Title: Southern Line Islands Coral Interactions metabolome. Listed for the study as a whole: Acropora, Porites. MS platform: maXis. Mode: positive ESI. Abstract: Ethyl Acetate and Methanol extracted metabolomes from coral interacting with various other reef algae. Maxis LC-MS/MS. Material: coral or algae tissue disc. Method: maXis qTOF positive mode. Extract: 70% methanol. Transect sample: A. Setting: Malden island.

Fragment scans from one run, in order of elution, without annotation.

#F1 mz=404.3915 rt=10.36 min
109.102 238
120.089 286
123.040 238
134.999 335
152.108 221
158.963 270
161.126 238
167.105 275
179.029 243
179.067 205
193.089 227
204.083 238
229.192 259
230.106 216
235.094 248
248.126 259
257.141 205
258.183 248
263.159 270
264.179 270
271.055 238
273.110 232
277.147 205
278.232 281
303.148 265
314.133 297
316.186 286
343.212 394
349.156 211
359.186 221
363.078 232
375.217 216
389.293 254
398.278 232
401.267 248
402.411 999

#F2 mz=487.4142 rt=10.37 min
101.062 212
111.003 195
158.966 208
163.072 199
163.113 230
165.119 230
207.114 212
226.950 243
228.181 190
233.111 208
235.167 195
237.127 203
251.123 208
258.141 212
267.254 217
277.157 190
289.106 195
301.172 217
308.196 203
308.923 199
331.203 217
333.205 345
359.225 212
373.207 208
387.211 199
417.343 195
418.372 256
427.361 199
429.270 195
429.343 217
431.370 208
484.288 208
485.269 203
485.359 261
485.393 804
487.410 999

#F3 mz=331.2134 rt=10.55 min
119.081 82
123.080 58
135.116 82
137.055 59
149.021 96
151.113 44
153.091 79
162.125 92
184.103 79
193.184 12
196.029 105
198.102 31
207.068 81
207.102 77
217.154 75
234.852 56
237.152 54
240.273 63
242.276 69
252.765 73
261.893 88
263.131 77
263.154 38
265.146 67
268.260 94
271.130 71
275.166 44
284.904 81
314.295 84
316.122 71
327.187 46
328.391 81
329.188 63
331.211 999

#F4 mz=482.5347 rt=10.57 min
123.117 115
133.131 136
146.996 105
147.117 107
156.961 164
158.965 107
180.109 97
181.088 97
188.009 111
193.122 115
194.166 105
195.097 111
206.999 103
226.252 160
237.108 138
241.267 103
254.285 230
256.261 175
282.315 169
303.261 107
310.351 99
345.142 113
345.301 115
383.202 140
406.285 111
436.486 214
437.486 105
449.236 310
450.232 144
451.254 339
455.758 113
464.515 132
479.251 103
479.312 185
480.547 999
482.530 672

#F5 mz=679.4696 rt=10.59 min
97.117 213
111.122 188
131.157 196
152.075 196
181.101 226
182.121 188
226.945 324
230.094 213
265.152 196
273.063 192
282.326 184
304.114 205
338.145 243
396.202 252
396.434 196
401.110 184
409.130 196
409.243 282
458.882 205
463.288 184
466.537 192
467.870 226
468.271 184
478.225 209
483.541 226
494.565 337
495.540 192
516.266 196
529.459 188
551.354 218
556.852 205
608.393 188
612.558 192
637.500 226
677.446 999
677.833 239

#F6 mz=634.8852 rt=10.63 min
141.091 86
153.091 99
158.963 266
165.050 122
226.949 999
228.947 87
253.116 83
264.116 109
271.126 94
276.130 78
277.140 84
278.194 92
291.156 102
322.140 91
337.152 83
337.355 78
349.214 86
362.927 154
379.247 94
383.306 106
430.912 92
440.038 96
458.813 81
460.426 96
495.576 111
502.464 114
516.234 83
553.470 86
567.457 117
571.344 122
631.518 91
631.558 81
632.412 101
632.473 147
632.501 129
633.343 106

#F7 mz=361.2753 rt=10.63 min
104.968 239
127.077 219
158.961 999
158.990 219
163.071 301
174.096 171
193.083 164
200.099 246
215.123 137
226.949 520
247.163 219
251.204 192
257.108 226
259.142 246
260.111 287
261.181 281
264.084 274
289.182 185
293.173 363
301.132 171
301.229 404
303.160 260
303.187 281
305.210 267
308.087 239
313.194 253
316.160 281
321.209 322
342.308 212
345.205 171
345.245 260
346.997 185
355.254 322
359.181 233
359.206 390

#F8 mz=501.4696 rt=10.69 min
123.118 55
149.089 62
158.965 331
162.993 59
166.085 55
178.987 57
193.081 87
226.951 72
231.140 57
239.131 62
243.946 58
251.079 62
255.141 57
257.135 58
275.156 57
282.327 55
286.300 61
291.228 55
301.175 92
363.226 55
373.308 57
376.276 56
379.204 58
441.346 58
444.288 69
445.182 57
445.361 103
471.992 56
486.417 63
487.265 61
498.486 75
499.294 88
499.342 115
499.392 161
499.446 245
501.464 999

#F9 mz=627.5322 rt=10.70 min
123.043 205
193.079 143
195.100 116
216.920 123
218.921 126
221.117 121
226.953 488
249.190 121
277.177 131
282.313 333
311.040 136
353.198 116
355.221 118
356.156 116
373.189 111
413.268 126
415.350 121
429.359 121
447.452 111
480.980 131
486.395 118
495.264 111
499.450 163
520.591 116
522.590 168
529.447 111
551.346 180
559.418 175
559.491 330
570.491 118
613.534 175
621.437 118
625.474 141
625.517 227
625.595 131
627.529 999

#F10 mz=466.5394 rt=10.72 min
109.109 386
123.039 452
130.154 481
143.096 471
161.105 584
215.129 481
225.071 810
226.951 509
235.120 481
237.102 791
242.282 999
251.122 462
253.100 424
254.067 396
257.182 490
270.327 452
277.143 405
287.169 481
309.987 462
313.191 452
321.238 424
324.191 537
337.238 490
339.138 396
373.416 424
379.180 462
399.275 396
405.219 839
408.245 424
422.339 424
423.219 396
447.287 396
449.188 415
463.302 942
464.301 989
464.352 396

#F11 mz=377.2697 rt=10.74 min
55.990 315
118.972 231
121.101 231
123.040 426
124.084 237
125.020 210
127.113 216
133.102 226
177.050 258
193.082 231
197.151 221
207.042 242
209.083 431
223.089 258
235.129 210
243.131 210
249.142 216
251.116 226
261.141 210
263.092 258
276.230 216
277.074 268
289.206 221
317.173 394
317.204 279
319.188 326
319.232 252
320.179 273
359.272 221
360.261 300
375.187 473
375.203 342
375.242 999
375.292 231
375.320 221
377.269 342

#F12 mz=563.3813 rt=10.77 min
123.080 95
158.963 367
163.081 117
171.189 105
206.103 91
207.131 93
226.950 999
227.085 103
231.063 105
249.101 105
291.924 105
307.148 95
319.193 105
324.276 107
333.276 95
349.225 119
361.168 99
389.013 103
389.331 142
407.280 99
434.296 103
449.254 115
455.333 93
462.252 97
473.327 101
501.392 97
506.573 121
530.384 95
543.431 132
560.328 124
560.492 391
561.326 317
561.359 391
561.442 393
561.486 140
561.874 115

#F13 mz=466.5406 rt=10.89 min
111.042 356
137.055 333
157.092 364
171.075 364
173.054 325
177.162 318
179.123 341
190.169 341
193.929 341
207.062 325
215.118 411
217.105 333
221.114 356
224.093 341
226.950 325
231.094 341
235.142 341
237.106 418
237.161 325
253.104 318
254.280 349
261.146 349
267.225 325
279.156 318
298.965 325
335.228 349
337.152 349
353.285 349
359.265 387
371.170 356
374.352 364
400.287 395
404.273 333
463.308 705
464.243 604
464.312 999

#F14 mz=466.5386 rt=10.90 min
116.052 75
119.007 105
119.090 88
121.097 81
125.136 85
164.083 102
183.066 87
221.116 81
222.119 85
226.944 100
239.125 81
242.279 75
252.133 83
273.179 87
279.149 150
279.239 85
293.168 75
301.130 98
333.273 77
337.165 75
339.201 85
349.208 77
355.210 87
375.296 85
377.282 77
387.230 77
397.226 79
406.286 100
446.275 75
447.264 88
463.305 122
464.229 77
464.266 124
464.300 207
464.403 81
466.537 999

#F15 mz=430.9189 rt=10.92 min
90.977 139
97.065 101
123.116 81
124.080 101
134.041 99
158.964 999
158.996 103
161.091 89
216.950 105
221.127 78
226.957 208
231.104 90
245.151 83
255.129 99
263.171 89
275.144 90
277.141 80
277.214 81
278.136 85
281.045 116
302.209 89
307.177 83
341.250 78
361.094 87
361.227 85
369.168 81
371.320 78
373.252 78
375.217 119
375.324 135
387.227 78
410.272 87
429.196 85
429.259 137
429.287 130
429.327 150

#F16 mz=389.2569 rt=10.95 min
122.098 35
140.828 41
149.021 45
151.145 38
161.106 54
166.085 40
183.095 37
187.032 36
202.005 41
205.126 39
217.114 35
219.095 36
219.134 39
251.123 45
261.150 41
287.146 37
289.178 35
318.214 36
319.085 38
319.192 36
323.156 44
323.190 50
328.197 39
329.200 48
330.165 43
331.142 54
331.257 35
332.186 35
332.273 37
333.208 42
334.290 46
348.179 37
355.230 36
387.130 36
387.234 85
389.252 999

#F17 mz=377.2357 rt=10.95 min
108.078 197
121.060 207
123.114 240
137.102 216
153.070 211
158.966 173
159.074 197
161.056 192
189.142 197
191.071 226
193.081 380
205.049 197
206.128 187
207.097 230
207.137 240
209.081 240
221.094 235
221.222 250
233.118 183
235.091 183
259.138 183
263.164 192
277.145 187
315.183 183
316.137 183
317.174 183
317.197 207
318.907 187
319.222 365
343.184 183
348.358 197
350.225 235
357.223 183
359.161 192
359.210 187
375.241 999

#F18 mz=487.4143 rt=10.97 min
117.089 457
192.029 422
193.081 405
216.920 698
231.068 508
236.175 396
249.145 370
277.134 388
291.244 388
293.133 526
295.161 405
297.110 396
313.167 370
315.150 370
319.155 388
335.199 388
345.243 482
353.016 431
360.304 370
371.247 396
398.449 439
399.423 379
401.183 388
403.242 388
419.274 663
427.246 379
427.318 491
429.388 439
430.304 370
431.264 388
458.193 379
470.100 388
471.333 422
485.275 594
485.367 741
485.399 999

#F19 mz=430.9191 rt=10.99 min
107.050 134
117.050 137
158.965 999
160.048 131
162.993 134
164.146 131
173.058 134
176.109 146
203.106 134
226.950 258
258.141 152
270.245 171
283.317 131
291.220 149
292.172 137
317.212 128
318.248 128
330.308 171
345.168 143
346.189 137
347.209 149
359.215 171
361.172 134
363.166 137
372.378 128
375.268 162
389.225 162
413.218 125
415.276 246
416.128 159
428.319 140
428.424 149
429.224 152
429.264 367
429.294 152
429.322 252

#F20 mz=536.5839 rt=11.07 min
57.990 55
127.078 59
147.120 55
187.140 53
214.094 52
233.223 54
237.105 90
247.042 61
251.125 68
254.284 126
268.298 92
282.313 90
284.296 92
291.154 51
293.134 68
300.895 50
306.239 50
311.306 61
334.128 53
347.105 51
364.133 51
424.452 51
437.284 53
447.275 51
466.202 52
487.295 58
492.547 77
493.496 57
495.254 126
504.294 58
534.338 129
534.376 87
534.559 92
534.588 124
534.836 66
536.579 999

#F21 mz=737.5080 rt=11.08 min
138.138 214
145.070 214
149.054 214
169.084 214
181.088 209
203.126 228
226.953 752
234.157 224
247.058 243
261.259 271
263.124 214
265.140 214
288.885 209
289.139 219
294.942 533
337.250 219
393.261 219
400.294 214
430.902 295
447.174 243
461.299 266
494.562 224
522.593 999
523.611 485
529.039 224
553.523 214
566.897 266
610.334 247
661.543 214
671.362 309
671.645 228
725.631 247
735.011 266
735.465 257
735.510 300
737.507 747

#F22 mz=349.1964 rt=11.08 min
109.100 326
111.078 484
119.088 347
122.998 305
123.042 442
125.022 284
137.092 305
142.973 495
147.117 168
148.043 379
165.053 642
179.106 358
182.949 421
184.841 263
193.087 999
208.129 231
209.080 452
231.131 305
237.136 421
247.123 347
247.161 389
249.111 189
261.144 495
263.225 389
275.077 463
279.149 337
289.139 326
290.157 473
291.109 421
293.215 358
294.142 463
302.177 379
315.142 463
330.272 368
347.142 484
347.194 579

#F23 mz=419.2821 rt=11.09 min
123.045 101
137.060 99
139.076 110
142.058 92
151.071 127
158.968 92
170.149 90
171.077 107
195.108 95
211.106 101
235.136 125
251.135 105
263.121 90
263.151 116
275.173 92
278.149 92
291.112 105
293.137 226
293.181 112
295.164 86
315.224 88
319.219 120
324.109 103
331.185 88
333.267 95
359.178 101
361.233 157
362.270 90
372.256 99
373.243 105
402.372 88
416.296 88
417.251 204
417.297 245
417.429 112
419.277 999

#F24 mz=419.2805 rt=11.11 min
112.047 296
123.078 284
150.070 348
153.091 303
155.104 284
165.047 316
170.152 296
173.051 329
193.082 316
201.165 303
220.097 290
221.114 516
223.125 284
235.131 329
249.111 367
249.139 284
257.099 322
261.191 296
265.142 348
275.149 374
281.151 316
293.177 342
321.152 316
329.137 303
335.188 284
345.242 309
351.226 322
357.712 290
359.227 329
361.232 477
417.225 296
417.254 999
417.289 722
417.343 729
417.358 574
417.429 335

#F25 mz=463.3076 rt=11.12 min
107.965 83
109.098 84
115.084 92
149.096 83
189.084 88
209.087 95
219.168 83
225.113 88
233.110 90
251.160 84
255.166 84
275.120 79
277.140 84
287.143 90
290.135 83
291.088 90
293.255 84
307.148 114
319.198 81
321.131 94
321.213 79
333.280 105
334.157 83
365.155 83
373.345 114
374.236 99
389.265 90
390.263 81
391.231 84
410.843 86
443.344 81
461.240 178
461.288 354
461.356 274
461.782 86
463.301 999

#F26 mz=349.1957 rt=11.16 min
121.059 245
122.093 216
127.078 228
165.089 263
172.086 263
179.141 240
180.152 158
193.084 485
193.123 257
205.077 158
221.112 228
221.156 245
224.871 129
233.117 210
238.164 129
251.135 193
261.143 152
263.174 205
271.121 210
277.141 240
277.181 222
279.030 205
279.196 269
286.179 245
289.045 222
289.235 181
291.153 263
293.147 327
294.146 269
303.161 111
305.133 187
308.798 263
314.151 164
332.189 240
347.209 999
347.260 432

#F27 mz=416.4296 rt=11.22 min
95.084 55
109.096 58
121.068 59
127.037 53
149.135 73
191.072 109
193.081 64
195.061 53
203.101 53
225.098 49
242.255 49
245.079 53
249.152 58
261.140 59
264.227 73
265.101 50
276.118 52
277.144 63
290.278 57
308.777 49
315.185 62
324.368 54
327.206 60
329.181 52
331.257 59
332.204 65
335.145 59
347.262 55
371.136 52
400.287 54
401.227 55
401.263 50
401.319 54
402.356 50
413.325 52
416.424 999

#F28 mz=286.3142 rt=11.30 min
107.091 394
123.082 490
123.135 403
158.096 279
166.051 471
182.102 519
192.145 384
207.096 442
219.094 471
240.232 999
284.229 480

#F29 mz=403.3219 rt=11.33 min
122.099 573
123.042 972
127.010 639
132.987 652
151.042 519
153.057 532
165.053 639
184.979 999
233.117 599
234.121 599
243.119 559
250.111 586
257.093 692
259.178 532
263.118 559
267.094 573
271.100 586
275.147 745
282.273 532
283.163 546
285.129 532
287.141 599
291.119 586
291.150 612
317.173 546
317.241 706
319.219 546
331.177 745
331.250 599
339.175 599
346.260 692
347.167 946
400.346 666
401.183 546
401.308 692
403.317 745

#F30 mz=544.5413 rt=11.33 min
123.049 503
143.111 345
153.054 391
181.051 338
191.065 331
229.084 398
259.018 345
262.183 345
267.101 361
271.058 338
294.197 345
303.195 338
307.145 345
315.192 398
319.151 376
325.066 338
337.133 338
389.225 345
404.362 345
405.183 391
425.261 331
433.358 353
449.235 345
457.307 338
483.375 563
485.329 331
489.347 345
490.331 345
525.424 391
528.151 338
541.501 999
542.330 699
542.416 496
542.461 518
542.505 503
542.824 428
